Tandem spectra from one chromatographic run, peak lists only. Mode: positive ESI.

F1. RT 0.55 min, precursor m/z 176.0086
m/e, rel. int.
95.008, 100
104.014, 31
116.005, 20
103.977, 15
134.943, 14
79.021, 13
86.990, 13
86.004, 12
146.007, 11
125.011, 11
78.994, 10
87.929, 9

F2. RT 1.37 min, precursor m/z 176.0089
m/e, rel. int.
95.009, 100
104.015, 37
116.005, 24
125.012, 21
86.004, 21
146.007, 11
95.997, 11
109.986, 7
171.003, 5

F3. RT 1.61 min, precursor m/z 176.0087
m/e, rel. int.
95.009, 100
104.015, 41
116.007, 22
86.005, 21
125.009, 13
78.992, 10
96.001, 9
110.985, 6
102.954, 5
109.985, 5
146.004, 3

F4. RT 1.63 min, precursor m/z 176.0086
m/e, rel. int.
95.010, 100
86.005, 70
116.005, 48
95.998, 22
76.984, 17
86.992, 15
105.007, 14
146.009, 13
125.012, 11
104.017, 11
79.936, 5

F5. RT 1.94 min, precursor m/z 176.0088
m/e, rel. int.
95.009, 100
104.014, 85
116.006, 39
86.005, 35
146.009, 19
76.999, 18
96.001, 17
86.993, 12
97.005, 10
155.009, 9
90.002, 8
118.992, 7
86.097, 6
88.990, 6
78.996, 6
91.927, 4
125.006, 3

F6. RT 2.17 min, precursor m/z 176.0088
m/e, rel. int.
95.010, 100
104.014, 65
86.004, 49
125.011, 32
96.000, 27
116.005, 25
79.019, 16
87.999, 15
118.002, 14
138.970, 10
107.989, 10
76.996, 9
77.987, 8
146.006, 8
86.990, 7
102.943, 7
115.960, 7
108.995, 6
147.011, 6
118.992, 6
116.993, 6
136.988, 6

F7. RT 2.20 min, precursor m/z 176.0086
m/e, rel. int.
95.009, 100
104.014, 49
116.007, 17
146.008, 16
125.006, 15
85.998, 13
86.997, 9
97.001, 8
86.037, 7
93.060, 6
95.984, 6
97.996, 6
91.977, 5
88.091, 5
117.996, 5
136.957, 3
117.007, 3
109.987, 3

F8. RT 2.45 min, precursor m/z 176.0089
m/e, rel. int.
95.010, 100
86.004, 55
116.005, 40
104.014, 37
125.012, 16
146.010, 14
95.996, 10
109.988, 9
76.993, 6
120.962, 5
86.993, 4
147.002, 4
98.984, 4
107.001, 4
152.988, 4
87.992, 4
129.004, 3
135.981, 3

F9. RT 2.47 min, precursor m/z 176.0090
m/e, rel. int.
95.009, 100
86.002, 37
104.014, 32
146.008, 22
125.010, 18
116.005, 16
96.001, 16
93.031, 7
75.036, 6
116.034, 6
79.023, 6
76.998, 5
87.994, 5
107.000, 5
92.987, 5
152.954, 4

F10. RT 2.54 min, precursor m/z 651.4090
m/e, rel. int.
113.096, 100
453.339, 53
633.406, 47
471.350, 33
271.207, 24
159.118, 24
149.094, 23
185.116, 22
651.416, 20
95.086, 19
203.142, 19
139.111, 18
109.095, 16
615.409, 15
149.133, 15
272.214, 14
183.117, 13
253.196, 13
251.172, 12
213.167, 12
123.076, 12
171.115, 12
199.149, 12
177.127, 12
127.039, 11
97.104, 11
121.100, 11
181.125, 11
427.305, 10
472.352, 10
170.056, 10
137.058, 10
435.329, 9
504.068, 9
209.125, 9
239.176, 9

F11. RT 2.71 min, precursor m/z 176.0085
m/e, rel. int.
104.014, 100
95.007, 94
86.007, 46
116.003, 30
95.997, 24
86.986, 20
77.989, 20
137.009, 17
120.002, 16
105.016, 14
85.984, 14
146.012, 10
118.991, 9
134.979, 7
108.047, 7

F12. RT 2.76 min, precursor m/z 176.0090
m/e, rel. int.
95.009, 100
104.015, 52
116.005, 27
125.010, 15
95.996, 14
86.004, 13
146.007, 12
86.992, 11
106.998, 7
77.988, 6
103.990, 6
104.999, 6
108.993, 5
80.011, 5
79.020, 5
137.001, 4
139.954, 4

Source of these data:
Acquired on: Maxis II HD Bruker q-TOF
Preparation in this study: Pooled pure compounds per plate column, analysed by LC-ESI-MS/MS on a Maxis II HD Bruker q-TOF in positive mode with one LC method.
Run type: standard
Material: 4,9-dimethoxyfuro[3,2-g]chromen-7-one
Dataset: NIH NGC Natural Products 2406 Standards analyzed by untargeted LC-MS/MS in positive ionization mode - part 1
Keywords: Natural Products, NIH, Standards, Spectral libraries, Pure compounds
